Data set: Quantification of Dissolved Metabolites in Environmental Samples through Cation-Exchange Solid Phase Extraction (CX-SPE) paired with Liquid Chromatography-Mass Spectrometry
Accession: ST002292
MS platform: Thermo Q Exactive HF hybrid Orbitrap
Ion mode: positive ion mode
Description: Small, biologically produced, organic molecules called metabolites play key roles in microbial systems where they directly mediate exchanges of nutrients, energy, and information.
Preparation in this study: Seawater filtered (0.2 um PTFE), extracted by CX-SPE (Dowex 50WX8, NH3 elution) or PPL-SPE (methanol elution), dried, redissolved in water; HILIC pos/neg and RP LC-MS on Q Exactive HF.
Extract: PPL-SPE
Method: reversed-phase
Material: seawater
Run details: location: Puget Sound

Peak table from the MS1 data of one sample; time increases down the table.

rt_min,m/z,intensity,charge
2.13,241.144,1.0e5,-
2.13,154.086,1.0e5,-
2.13,245.186,9.3e4,-
2.13,271.118,6.5e4,-
2.13,404.250,6.2e4,-
2.13,193.085,6.1e4,-
2.13,183.102,3.9e5,1
2.13,136.076,1.2e5,-
2.13,197.081,1.0e5,-
2.14,199.097,1.4e5,-
2.14,150.128,1.2e5,-
2.14,228.160,8.1e4,-
2.15,248.150,1.8e5,-
2.15,244.155,8.4e4,-
2.15,210.113,7.3e4,-
2.15,216.123,6.7e4,-
2.15,159.065,6.3e4,-
2.15,342.155,6.3e4,-
2.15,220.118,2.7e5,-
2.15,360.213,7.3e4,-
2.15,262.129,6.5e4,-
2.15,281.150,6.0e4,-
2.16,169.050,6.4e4,-
2.17,386.239,4.5e5,1
2.17,341.181,3.6e5,1
2.17,363.163,2.9e5,1
2.17,268.176,1.2e5,-
2.17,203.139,1.1e5,-
2.18,273.131,9.5e4,-
2.19,199.097,1.4e5,-
2.19,211.097,8.1e4,-
2.20,213.925,6.1e4,-
2.21,120.045,1.1e5,-
2.21,251.139,6.4e4,-
2.22,265.155,1.3e5,-
2.22,123.117,9.9e4,-
2.22,184.097,8.3e4,-
2.22,272.233,1.4e5,-
2.22,110.522,9.5e4,-
2.22,138.055,7.9e4,-
2.23,249.158,1.7e5,-
2.23,316.223,7.8e4,-
2.23,182.081,8.0e4,-
2.24,302.208,6.3e4,-
2.25,225.087,1.4e5,-
2.25,248.113,6.1e4,-
2.26,372.187,2.9e5,-
2.26,274.165,1.8e5,-
2.26,213.925,8.5e4,-
2.26,211.096,7.3e4,-
2.26,400.218,7.1e4,-
2.29,156.102,8.0e4,-
2.29,211.062,6.2e4,-
2.29,174.113,9.5e4,-
2.29,99.014,7.8e4,-
2.29,276.181,7.3e4,-
2.30,185.081,1.7e5,-
2.30,242.139,1.3e5,-
2.30,223.097,8.9e4,-
2.30,154.159,4.3e5,1
2.30,230.139,1.3e5,-
2.30,152.071,1.1e5,-
2.30,307.129,6.1e4,-
2.31,208.133,6.2e4,-
2.32,269.102,7.9e4,-
2.32,218.139,6.5e4,-
2.33,217.107,7.8e4,-
2.33,110.522,1.1e5,-
2.34,290.196,7.8e4,-
2.35,302.160,8.4e4,-
2.35,133.029,6.7e4,-
2.36,306.155,7.8e4,-
2.36,197.097,2.7e5,1
2.37,151.092,3.3e5,1
2.38,179.086,9.6e4,-
2.38,110.522,9.3e4,-
2.38,223.097,8.9e4,-
2.38,249.124,1.3e5,-
2.38,173.117,7.4e4,-
2.38,229.107,7.3e4,-
2.38,179.034,6.1e4,-
2.39,218.175,9.4e4,-
2.39,243.123,6.7e4,-
2.39,295.166,1.4e5,-
2.42,213.925,7.0e4,-
2.42,265.155,3.2e5,1
2.42,124.076,7.4e4,-
2.43,155.994,7.2e4,-
2.46,236.165,9.2e4,-
2.47,217.107,9.4e4,-
2.47,177.552,6.6e4,-
2.48,296.171,1.9e5,-
2.48,280.176,8.3e4,-
2.48,346.223,6.9e4,-
2.48,234.134,6.3e4,-
2.48,195.102,8.2e4,-
2.49,167.082,6.0e4,-
2.49,324.202,6.2e4,-
2.52,195.102,8.0e4,-
2.52,332.207,3.7e5,1
2.52,216.159,1.2e5,-
2.52,188.128,9.8e4,-
2.52,246.134,8.9e4,-
2.52,272.149,6.5e4,-
2.53,304.176,2.2e5,-
2.53,99.014,8.3e4,-
2.53,282.191,7.9e4,-
2.53,127.112,7.0e4,-
2.53,146.097,6.9e4,-
2.54,164.107,2.5e5,-
2.54,249.124,1.7e5,-
2.54,120.981,1.4e5,-
2.54,290.196,7.5e4,-
2.55,125.060,2.3e5,-
2.55,102.533,6.2e4,-
2.57,295.166,1.2e5,-
2.57,192.115,1.0e5,-
2.57,110.522,1.0e5,-
2.57,281.160,7.1e4,-
2.58,152.107,1.2e5,-
2.59,190.072,9.1e4,-
2.59,167.056,2.1e5,-
2.59,298.186,1.8e5,-
2.59,303.142,1.6e5,-
2.60,225.087,4.4e5,1
2.60,314.218,2.5e5,-
2.60,149.045,1.4e5,-
2.60,342.249,9.3e4,-
2.60,297.191,7.9e4,-
2.60,326.218,9.0e4,-
2.61,319.173,1.4e5,-
2.61,181.086,1.3e5,-
2.61,216.123,1.1e5,-
2.61,245.096,7.2e4,-
2.62,185.559,6.3e4,-
2.63,244.155,1.2e5,-
2.63,110.522,1.0e5,-
2.63,195.102,8.6e4,-
2.63,129.091,1.8e5,-
2.63,126.092,8.8e4,-
2.64,204.123,3.2e5,-
2.64,306.191,1.2e5,-
2.64,328.197,6.2e4,-
2.64,123.081,2.9e5,-
2.64,187.097,2.7e5,-
2.64,209.079,2.0e5,-
2.64,139.112,1.1e5,-
2.64,155.993,6.6e4,-
2.65,151.076,3.9e5,1
2.66,316.053,8.7e4,-
2.66,99.014,7.6e4,-
2.66,292.139,1.3e5,-
2.66,233.158,6.4e4,-
2.67,320.171,1.5e5,-
2.68,123.117,1.1e5,-
2.68,276.181,1.0e5,-
2.68,211.097,7.1e4,-
2.71,126.990,1.1e5,-
2.71,181.086,1.0e5,-
2.71,171.065,7.5e4,-
2.71,304.176,1.8e5,-
2.71,110.522,1.1e5,-
2.71,99.014,7.6e4,-
2.71,184.097,6.9e4,-
2.73,332.207,3.8e5,1
2.73,249.124,2.1e5,-
2.73,309.131,8.0e4,-
2.73,277.098,6.1e4,-
2.74,110.522,8.2e4,-
2.74,287.149,7.6e4,-
2.75,109.065,2.0e5,-
2.75,214.144,6.8e4,-
2.77,265.155,6.2e4,-
2.79,222.149,2.3e5,-
2.79,272.186,8.1e4,-
2.79,295.166,7.4e4,-
2.80,230.139,6.8e4,-
2.81,416.286,4.8e5,1
2.81,158.097,1.3e5,-
2.81,145.000,7.7e4,-
2.82,279.134,1.4e5,-
2.83,150.128,6.4e4,-
2.83,268.155,6.7e4,-
2.84,276.144,2.0e5,-
2.84,162.008,1.3e5,-
2.84,409.184,9.2e4,-
2.84,110.522,8.8e4,-
2.84,137.096,1.6e5,-
2.84,248.113,9.9e4,-
2.85,173.117,1.6e5,-
2.85,195.099,8.7e4,-
2.86,190.144,1.4e5,-
2.86,119.086,1.2e5,-
2.86,218.175,1.5e5,-
2.86,169.122,1.4e5,-
2.86,195.102,7.2e4,-
2.86,99.014,6.4e4,-
2.87,258.170,1.5e5,-
2.87,302.196,1.0e5,-
2.88,113.060,3.3e5,-
2.88,213.112,1.4e5,-
2.88,179.037,1.2e5,-
2.88,155.060,7.1e4,-
2.88,185.117,7.1e4,-
2.88,198.044,6.5e4,-
2.89,125.096,3.0e5,-
2.89,243.123,1.3e5,-
2.89,221.060,9.0e4,-
2.89,255.054,7.5e4,-
2.89,430.265,1.7e5,1
2.89,385.207,1.5e5,-
2.89,214.180,8.2e4,-
2.90,107.086,2.0e5,-
2.90,407.189,1.5e5,-
2.90,146.055,9.3e4,-
2.90,102.533,6.4e4,-
2.91,288.181,1.6e5,-
2.91,290.160,4.5e5,1
2.91,154.094,1.1e5,-
2.92,148.039,9.7e4,-
2.92,295.115,8.8e4,-
2.92,312.202,7.0e4,-
2.93,128.107,2.4e5,-
2.93,154.052,6.1e4,-
2.94,135.081,1.5e5,-
2.94,99.014,7.3e4,-
2.95,142.070,1.1e5,-
2.95,93.070,1.1e5,-
2.95,126.092,6.9e4,-
2.95,145.122,6.3e4,-
2.95,99.014,6.4e4,-
2.96,155.993,6.3e4,-
2.96,247.086,1.1e5,-
2.96,222.546,6.7e4,-
2.96,101.097,6.6e4,-
2.97,143.107,2.3e5,-
2.97,204.160,1.6e5,-
2.97,130.562,1.4e5,-
2.97,159.102,2.8e5,-
2.97,238.075,9.7e4,-
2.97,110.522,8.8e4,-
2.97,128.547,8.1e4,-
2.98,140.055,1.6e5,-
2.98,218.139,6.3e4,-
3.00,416.213,1.5e5,-
3.00,173.081,8.6e4,-
3.01,151.091,1.7e5,1
3.02,197.097,2.4e5,1
3.02,244.155,1.9e5,-
3.03,216.123,1.1e5,-
3.03,184.097,1.1e5,-
3.03,102.533,6.6e4,-
3.04,197.097,3.1e5,1
3.04,151.092,2.7e5,-
3.04,274.122,1.4e5,-
3.05,147.102,8.2e4,-
3.05,218.073,7.9e4,-
3.05,222.546,6.4e4,-
3.05,99.014,6.6e4,-
3.06,129.055,6.5e4,-
3.07,125.060,4.0e5,-
3.07,295.115,2.1e5,1
3.07,232.120,8.7e4,-
3.07,273.133,8.7e4,-
3.08,332.207,1.9e5,1
3.08,304.176,1.0e5,-
3.09,128.547,1.2e5,-
3.09,207.159,6.6e4,-
3.09,254.048,6.4e4,-
3.10,204.160,2.6e5,-
3.10,176.128,2.2e5,-
3.10,123.081,2.2e5,-
3.10,238.075,2.0e5,-
3.10,200.201,1.6e5,-
3.10,140.055,2.5e5,-
3.10,99.014,7.1e4,-
3.11,229.073,9.3e4,-
3.12,143.107,2.7e5,-
3.12,165.091,1.9e5,-
3.13,246.170,2.6e5,1
3.13,149.953,1.2e5,-
3.13,110.522,1.0e5,-
3.13,223.094,1.7e5,-
3.13,201.112,1.1e5,-
3.13,274.202,6.4e4,-
3.14,213.278,6.1e4,-
3.15,155.070,1.6e5,-
3.15,181.086,8.3e4,-
3.16,260.186,6.0e4,-
3.17,147.044,1.1e5,-
3.17,230.139,9.5e4,-
3.17,232.191,9.2e4,-
3.17,187.133,7.1e4,-
3.17,258.170,1.1e5,-
3.19,290.160,4.6e5,1
3.20,273.134,8.4e4,-
3.20,120.056,2.4e5,-
3.20,295.115,2.2e5,1
3.22,145.076,2.7e5,-
3.24,223.097,6.9e4,-
3.24,187.097,3.0e5,1
3.24,151.076,1.2e5,-
3.25,204.123,3.6e5,1
3.25,209.079,2.0e5,-
3.25,105.070,1.2e5,-
3.26,213.924,8.7e4,-
3.27,306.228,6.1e4,-
3.29,280.176,1.6e5,-
3.29,274.202,7.4e4,-
3.29,289.184,6.8e4,-
3.29,138.085,6.2e4,-
3.30,260.150,2.9e5,1
3.30,252.144,2.1e5,-
3.30,161.092,1.4e5,-
3.30,183.074,1.1e5,-
3.30,139.092,6.5e4,-
3.30,257.100,1.6e5,-
3.30,105.030,1.5e5,-
3.30,225.112,8.3e4,-
3.30,102.533,6.0e4,-
3.31,288.181,4.2e5,-
3.31,110.522,8.5e4,-
3.31,265.104,7.2e4,-
3.31,164.144,1.9e5,-
3.31,157.047,1.8e5,-
3.32,180.102,6.9e4,-
3.33,102.533,6.3e4,-
3.33,293.150,6.6e4,-
3.36,332.207,1.9e5,-
3.36,110.522,1.2e5,-
3.36,304.176,8.8e4,-
3.36,136.101,8.2e4,-
3.37,255.944,9.9e4,-
3.37,223.097,6.7e4,-
3.39,110.522,1.2e5,-
3.41,129.052,1.7e5,-
3.42,142.123,2.9e5,-
3.42,179.070,8.1e4,-
3.43,227.128,1.4e5,-
3.43,330.239,6.2e4,-
3.45,190.050,7.3e4,-
3.45,223.097,6.5e4,-
3.46,209.118,6.2e4,-
3.49,296.243,1.8e5,-
3.49,363.199,1.1e5,-
3.49,222.545,6.1e4,-
3.50,200.201,8.2e4,-
3.50,358.244,2.2e5,-
3.50,110.522,1.5e5,-
3.50,342.213,1.4e5,-
3.51,143.107,1.1e5,-
3.51,347.168,7.5e4,-
3.53,163.039,1.2e5,-
3.53,372.223,6.1e4,-
3.54,252.189,8.7e4,-
3.54,288.181,2.3e5,-
3.55,296.161,1.5e5,-
3.55,247.144,6.4e4,-
3.56,102.533,8.6e4,-
3.56,241.144,6.3e4,-
3.56,302.160,6.0e4,-
3.56,175.097,1.5e5,-
3.56,148.052,1.5e5,-
3.56,197.079,6.5e4,-
3.57,157.086,2.3e5,-
3.57,254.070,1.4e5,-
3.58,179.107,1.1e5,-
3.58,334.186,7.8e4,-
3.58,232.155,2.3e5,-
3.58,260.186,2.3e5,-
3.59,215.128,6.0e4,-
3.59,141.091,3.7e5,1
3.59,179.064,1.7e5,-
3.59,230.139,1.6e5,-
3.60,195.102,9.2e4,-
3.60,258.170,1.8e5,-
3.60,223.097,6.2e4,-
3.61,204.123,7.2e4,-
3.62,115.958,6.5e4,-
3.64,360.202,6.4e4,-
3.64,460.312,4.6e5,1
3.64,415.254,3.8e5,1
3.64,236.149,2.4e5,-
3.64,453.210,7.9e4,-
3.65,264.181,4.1e5,1
3.65,219.123,2.5e5,1
3.66,185.117,2.0e5,-
3.66,438.240,1.4e5,-
3.66,102.533,1.1e5,-
3.66,230.175,1.2e5,-
3.68,191.082,6.2e4,-
3.69,110.522,1.5e5,-
3.69,91.028,1.1e5,-
3.70,290.160,3.5e5,1
3.70,295.115,1.2e5,-
3.70,218.139,6.1e4,-
3.71,279.171,2.7e5,1
3.71,474.292,1.4e5,-
3.71,429.234,1.3e5,-
3.71,451.216,1.1e5,-
